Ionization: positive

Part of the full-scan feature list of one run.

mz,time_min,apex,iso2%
140.014,1.51,2.1e1,-
291.966,1.51,1.9e1,-
431.949,1.51,1.9e1,-
147.031,1.51,5.2e1,-
406.153,1.51,4.2e1,-
363.545,1.51,1.2e1,-
348.077,1.52,4.8e1,-
115.042,1.52,1.3e1,-
589.081,1.53,1.2e1,-
128.951,1.55,1.2e1,-
201.961,1.56,2.6e1,-
104.107,1.56,2.6e1,-
102.093,1.56,1.6e1,-
130.052,1.57,4.7e1,-
346.129,1.57,1.8e1,-
155.001,1.58,2.0e1,-
143.960,1.58,1.0e1,-
381.089,1.60,3.6e1,-
256.138,1.62,2.7e1,-
263.017,1.62,1.1e1,-
166.064,1.63,2.2e1,-
348.078,1.64,1.4e1,-
365.123,1.64,1.0e1,-
170.087,1.65,1.8e1,-
524.209,1.66,1.1e1,-
129.019,1.67,1.9e1,-
128.955,1.69,1.8e1,-
117.936,1.69,1.1e1,-
322.593,1.70,1.6e1,-
124.049,1.72,1.5e1,-
136.074,1.73,1.7e1,-
104.111,1.73,2.0e1,-
330.059,1.73,1.7e1,-
147.046,1.74,1.5e1,-
185.981,1.74,1.1e1,-
643.187,1.75,2.5e1,-
121.067,1.75,1.5e1,-
155.005,1.77,1.6e1,-
143.961,1.78,1.2e1,-
277.032,1.78,1.1e1,-
